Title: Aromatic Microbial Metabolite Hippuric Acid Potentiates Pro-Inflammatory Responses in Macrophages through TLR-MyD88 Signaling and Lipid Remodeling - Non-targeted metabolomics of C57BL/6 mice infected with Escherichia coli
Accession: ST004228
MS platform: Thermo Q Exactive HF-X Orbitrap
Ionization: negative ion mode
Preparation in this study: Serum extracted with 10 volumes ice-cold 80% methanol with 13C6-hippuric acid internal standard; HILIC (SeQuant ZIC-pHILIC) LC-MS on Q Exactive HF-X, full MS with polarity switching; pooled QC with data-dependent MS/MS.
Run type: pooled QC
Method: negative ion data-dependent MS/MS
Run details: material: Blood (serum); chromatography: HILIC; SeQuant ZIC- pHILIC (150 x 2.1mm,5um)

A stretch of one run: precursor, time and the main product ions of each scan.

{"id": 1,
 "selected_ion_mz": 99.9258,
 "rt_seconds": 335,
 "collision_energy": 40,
 "peaks": [[57.175, 2], [58.030, 6], [59.308, 3], [90.987, 3], [99.926, 100]]}

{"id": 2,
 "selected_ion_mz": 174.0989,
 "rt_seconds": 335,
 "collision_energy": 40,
 "peaks": [[75.013, 31], [98.078, 5], [111.082, 11], [156.075, 100], [174.099, 71]]}

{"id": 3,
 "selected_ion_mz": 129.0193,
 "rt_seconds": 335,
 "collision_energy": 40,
 "peaks": [[120.106, 100]]}

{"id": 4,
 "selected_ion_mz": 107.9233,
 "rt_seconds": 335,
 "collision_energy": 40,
 "peaks": [[70.973, 5], [99.926, 100], [100.926, 6]]}

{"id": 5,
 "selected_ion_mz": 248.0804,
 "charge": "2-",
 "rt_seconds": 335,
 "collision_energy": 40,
 "peaks": [[50.497, 4], [67.564, 5], [79.958, 6], [80.729, 4], [105.167, 4], [176.995, 11], [184.002, 93], [184.505, 14], [248.081, 100], [252.852, 5], [352.421, 5], [354.291, 5], [376.317, 5]]}

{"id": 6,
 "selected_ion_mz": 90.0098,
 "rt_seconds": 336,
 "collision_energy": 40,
 "peaks": [[62.996, 1], [66.616, 1], [90.010, 100]]}

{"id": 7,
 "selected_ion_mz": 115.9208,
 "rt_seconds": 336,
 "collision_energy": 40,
 "peaks": [[74.025, 10], [99.926, 53], [115.921, 100]]}

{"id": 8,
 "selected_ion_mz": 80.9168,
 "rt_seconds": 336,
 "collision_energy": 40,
 "peaks": [[78.959, 2], [80.917, 100]]}

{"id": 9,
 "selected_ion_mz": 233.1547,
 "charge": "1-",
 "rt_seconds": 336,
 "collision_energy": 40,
 "peaks": [[83.970, 2], [95.101, 2], [97.065, 2], [113.926, 2], [141.057, 2], [154.939, 1], [173.027, 2], [193.769, 2], [214.914, 13], [233.155, 100]]}

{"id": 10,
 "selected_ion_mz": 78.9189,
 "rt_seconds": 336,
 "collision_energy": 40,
 "peaks": [[169.684, 81], [174.710, 89], [192.706, 79], [301.211, 83], [343.094, 80], [376.491, 81], [393.753, 87], [522.291, 93], [581.576, 78], [770.223, 78], [962.464, 78], [963.639, 92], [966.655, 83], [966.865, 79], [1188.516, 79], [1216.250, 87], [1463.190, 100], [1528.420, 86], [1576.408, 83], [1656.776, 82], [1730.080, 87], [1896.400, 82]]}

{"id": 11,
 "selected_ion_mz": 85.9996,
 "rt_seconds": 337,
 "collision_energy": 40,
 "peaks": [[51.597, 2], [53.805, 2], [78.513, 2], [81.058, 3], [86.000, 100]]}

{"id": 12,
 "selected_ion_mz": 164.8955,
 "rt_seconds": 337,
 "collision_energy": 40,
 "peaks": [[72.009, 24], [73.012, 8], [74.991, 5], [92.059, 2], [93.034, 2], [104.058, 6], [121.029, 16], [136.053, 2], [147.045, 7], [147.893, 5], [148.049, 100], [149.010, 44], [164.896, 73]]}

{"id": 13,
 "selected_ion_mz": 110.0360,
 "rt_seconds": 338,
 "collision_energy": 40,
 "peaks": [[67.030, 100], [68.673, 38], [74.647, 38], [104.335, 43], [110.036, 47]]}

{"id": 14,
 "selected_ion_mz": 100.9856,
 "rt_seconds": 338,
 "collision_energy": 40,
 "peaks": [[56.996, 100], [84.092, 56], [85.922, 64]]}

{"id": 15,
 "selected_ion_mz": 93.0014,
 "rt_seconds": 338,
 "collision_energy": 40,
 "peaks": [[65.040, 100], [74.991, 30], [76.988, 17]]}

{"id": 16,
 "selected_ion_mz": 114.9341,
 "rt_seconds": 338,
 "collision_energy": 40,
 "peaks": [[51.302, 1], [97.931, 35], [114.934, 100]]}

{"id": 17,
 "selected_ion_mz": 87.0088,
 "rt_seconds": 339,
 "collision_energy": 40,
 "peaks": [[78.959, 57], [87.009, 100]]}

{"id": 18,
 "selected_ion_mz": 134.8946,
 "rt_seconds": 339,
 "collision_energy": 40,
 "peaks": [[87.985, 1], [90.923, 2], [92.025, 4], [99.926, 5], [134.895, 100]]}

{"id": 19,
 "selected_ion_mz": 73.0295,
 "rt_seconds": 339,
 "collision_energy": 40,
 "peaks": [[58.926, 2], [73.029, 100]]}

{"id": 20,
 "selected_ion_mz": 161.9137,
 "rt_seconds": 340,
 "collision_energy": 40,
 "peaks": [[115.921, 100], [144.891, 2], [161.914, 16]]}

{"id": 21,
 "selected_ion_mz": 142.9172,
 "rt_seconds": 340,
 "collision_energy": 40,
 "peaks": [[55.733, 95], [67.451, 100], [94.283, 100], [113.891, 97]]}

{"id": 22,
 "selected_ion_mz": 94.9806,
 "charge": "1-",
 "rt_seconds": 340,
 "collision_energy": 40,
 "peaks": [[77.970, 100]]}

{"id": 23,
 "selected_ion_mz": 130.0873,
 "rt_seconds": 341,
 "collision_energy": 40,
 "peaks": [[74.198, 15], [77.014, 17], [130.087, 100]]}

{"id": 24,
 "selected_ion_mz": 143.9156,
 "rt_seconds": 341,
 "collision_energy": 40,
 "peaks": [[68.059, 10], [99.926, 100]]}

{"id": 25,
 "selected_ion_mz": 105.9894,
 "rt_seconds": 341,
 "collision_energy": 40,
 "peaks": [[59.996, 100], [71.998, 3], [78.959, 21], [105.989, 10]]}

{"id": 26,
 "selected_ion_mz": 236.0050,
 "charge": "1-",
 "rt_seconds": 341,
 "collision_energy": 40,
 "peaks": [[61.988, 100], [79.957, 4], [80.917, 4], [100.926, 4], [101.934, 4], [114.148, 4], [116.920, 4], [127.917, 4], [177.092, 6], [191.849, 12], [192.117, 4], [221.151, 37], [232.150, 5]]}

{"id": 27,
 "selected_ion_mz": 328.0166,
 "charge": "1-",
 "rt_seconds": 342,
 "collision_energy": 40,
 "peaks": [[99.926, 4], [116.929, 100], [166.055, 4], [325.991, 3]]}

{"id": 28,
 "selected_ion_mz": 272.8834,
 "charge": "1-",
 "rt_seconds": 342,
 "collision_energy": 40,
 "peaks": [[61.988, 6], [80.917, 16], [99.926, 3], [116.929, 100], [236.863, 3], [254.873, 4], [272.884, 29]]}

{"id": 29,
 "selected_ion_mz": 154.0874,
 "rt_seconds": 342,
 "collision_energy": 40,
 "peaks": [[61.988, 5], [66.010, 7], [85.004, 61], [88.000, 8], [102.031, 9], [127.026, 100], [127.077, 6], [137.036, 6], [143.007, 6], [154.087, 98]]}

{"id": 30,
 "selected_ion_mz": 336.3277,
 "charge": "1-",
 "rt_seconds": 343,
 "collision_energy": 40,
 "peaks": [[100.933, 11], [115.921, 10], [116.929, 7], [274.879, 13], [318.888, 11], [333.028, 6], [336.328, 100]]}

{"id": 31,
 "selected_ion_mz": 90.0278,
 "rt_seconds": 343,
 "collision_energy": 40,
 "peaks": [[90.010, 100], [90.028, 16]]}

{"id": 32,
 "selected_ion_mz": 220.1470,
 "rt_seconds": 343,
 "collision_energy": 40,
 "peaks": [[55.036, 1], [55.044, 1], [55.047, 1], [75.009, 1], [116.929, 2], [148.053, 7], [159.078, 1], [205.124, 28], [205.145, 1], [220.148, 100]]}

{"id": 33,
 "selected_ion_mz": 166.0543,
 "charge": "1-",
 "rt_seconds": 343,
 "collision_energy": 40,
 "peaks": [[68.996, 100], [79.957, 85], [80.957, 12], [80.965, 6], [123.045, 3], [151.007, 3]]}

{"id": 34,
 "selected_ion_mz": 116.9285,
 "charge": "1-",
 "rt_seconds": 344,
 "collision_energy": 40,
 "peaks": [[100.926, 100], [104.938, 2], [114.905, 2]]}

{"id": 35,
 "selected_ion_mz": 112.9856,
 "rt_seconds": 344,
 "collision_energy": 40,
 "peaks": [[56.843, 3], [68.996, 100], [69.705, 3], [83.574, 3], [91.320, 3]]}

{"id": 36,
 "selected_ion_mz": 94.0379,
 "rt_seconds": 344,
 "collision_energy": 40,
 "peaks": [[55.138, 2], [58.055, 2], [76.970, 24], [85.132, 2], [94.038, 100]]}

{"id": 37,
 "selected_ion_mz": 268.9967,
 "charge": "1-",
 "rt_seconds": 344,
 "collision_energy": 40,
 "peaks": [[80.917, 100], [99.926, 4], [116.929, 6], [127.051, 4], [145.062, 5], [187.072, 18], [201.004, 3], [229.252, 5]]}

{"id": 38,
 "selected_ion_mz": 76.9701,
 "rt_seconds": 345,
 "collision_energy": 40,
 "peaks": [[59.967, 2], [59.985, 1], [76.970, 100]]}

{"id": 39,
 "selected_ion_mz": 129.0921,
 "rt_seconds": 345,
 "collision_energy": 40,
 "peaks": [[69.197, 18], [84.209, 20], [91.333, 28], [129.092, 100]]}

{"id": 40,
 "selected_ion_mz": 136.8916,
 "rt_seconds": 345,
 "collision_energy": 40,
 "peaks": [[65.001, 6], [89.083, 3], [93.035, 6], [136.892, 100]]}

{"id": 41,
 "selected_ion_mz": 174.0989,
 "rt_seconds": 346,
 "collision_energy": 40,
 "peaks": [[75.013, 35], [98.079, 4], [111.082, 6], [155.072, 3], [155.947, 10], [156.075, 100], [156.946, 5], [174.099, 67]]}

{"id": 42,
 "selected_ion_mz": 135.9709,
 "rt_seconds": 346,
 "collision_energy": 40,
 "peaks": [[109.942, 100], [135.971, 52]]}

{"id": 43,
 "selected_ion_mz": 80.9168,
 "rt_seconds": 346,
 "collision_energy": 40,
 "peaks": [[80.917, 100], [80.965, 1]]}

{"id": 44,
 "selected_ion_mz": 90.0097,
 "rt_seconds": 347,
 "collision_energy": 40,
 "peaks": [[61.063, 1], [80.910, 2], [90.010, 100]]}

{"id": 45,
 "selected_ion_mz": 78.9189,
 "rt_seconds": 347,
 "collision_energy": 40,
 "peaks": [[78.919, 100], [78.959, 1]]}

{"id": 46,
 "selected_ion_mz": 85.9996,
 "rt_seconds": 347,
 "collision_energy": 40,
 "peaks": [[51.615, 3], [86.000, 100]]}

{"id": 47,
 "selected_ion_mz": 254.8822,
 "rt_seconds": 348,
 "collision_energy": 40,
 "peaks": [[78.919, 5], [80.917, 100]]}

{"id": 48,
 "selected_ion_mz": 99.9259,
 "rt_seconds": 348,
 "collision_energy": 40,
 "peaks": [[58.030, 8], [59.633, 2], [99.926, 100]]}

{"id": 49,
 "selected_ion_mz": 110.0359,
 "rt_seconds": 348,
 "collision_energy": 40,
 "peaks": [[52.934, 52], [67.030, 100], [110.036, 86]]}

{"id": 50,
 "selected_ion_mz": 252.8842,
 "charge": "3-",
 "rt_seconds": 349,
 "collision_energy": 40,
 "peaks": [[55.411, 2], [78.919, 100], [314.324, 2], [570.952, 2]]}

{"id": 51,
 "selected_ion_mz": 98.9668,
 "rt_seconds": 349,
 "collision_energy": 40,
 "peaks": [[50.855, 81], [51.195, 82], [59.337, 90], [68.825, 83], [77.304, 100], [94.443, 76]]}

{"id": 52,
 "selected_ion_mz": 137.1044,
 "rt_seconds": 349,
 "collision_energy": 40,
 "peaks": [[65.002, 50], [93.035, 43], [96.027, 24], [96.088, 26], [99.925, 26], [108.021, 47], [111.938, 27], [137.105, 100]]}

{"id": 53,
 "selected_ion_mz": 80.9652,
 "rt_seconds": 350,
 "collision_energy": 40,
 "peaks": [[80.917, 100], [80.965, 1]]}

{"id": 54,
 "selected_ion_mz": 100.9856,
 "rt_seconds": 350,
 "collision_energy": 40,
 "peaks": [[75.051, 100]]}

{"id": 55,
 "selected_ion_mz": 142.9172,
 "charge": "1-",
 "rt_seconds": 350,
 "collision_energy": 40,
 "peaks": [[75.077, 39], [80.917, 100], [93.856, 44], [125.124, 35]]}

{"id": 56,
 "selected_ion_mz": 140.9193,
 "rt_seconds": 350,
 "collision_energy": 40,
 "peaks": [[51.225, 26], [52.360, 24], [58.557, 25], [78.919, 100], [137.740, 28]]}

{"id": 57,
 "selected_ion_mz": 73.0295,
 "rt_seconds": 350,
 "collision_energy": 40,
 "peaks": [[53.881, 2], [56.784, 2], [63.502, 2], [73.029, 100]]}

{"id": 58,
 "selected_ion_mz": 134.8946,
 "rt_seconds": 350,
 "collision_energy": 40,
 "peaks": [[68.944, 2], [87.045, 2], [90.924, 2], [92.025, 3], [99.926, 5], [134.895, 100]]}

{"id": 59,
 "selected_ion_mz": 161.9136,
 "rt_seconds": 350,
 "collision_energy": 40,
 "peaks": [[115.921, 100], [144.892, 3], [161.914, 15]]}

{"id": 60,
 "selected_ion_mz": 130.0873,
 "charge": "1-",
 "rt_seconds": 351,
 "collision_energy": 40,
 "peaks": [[67.107, 88], [94.915, 92], [121.258, 89], [124.021, 100]]}

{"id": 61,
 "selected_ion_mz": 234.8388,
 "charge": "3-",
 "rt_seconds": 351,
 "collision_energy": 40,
 "peaks": [[75.009, 6], [85.030, 6], [99.009, 15], [99.926, 3], [113.025, 3], [115.921, 4], [135.067, 5], [177.093, 4], [178.100, 6], [190.849, 50], [205.124, 2], [208.860, 10], [216.862, 5], [220.098, 2], [220.147, 100]]}

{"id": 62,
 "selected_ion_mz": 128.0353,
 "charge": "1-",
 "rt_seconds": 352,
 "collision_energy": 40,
 "peaks": [[94.306, 6], [128.035, 100]]}

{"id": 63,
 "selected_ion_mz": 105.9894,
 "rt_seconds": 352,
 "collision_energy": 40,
 "peaks": [[59.996, 100], [78.959, 15], [105.989, 10]]}
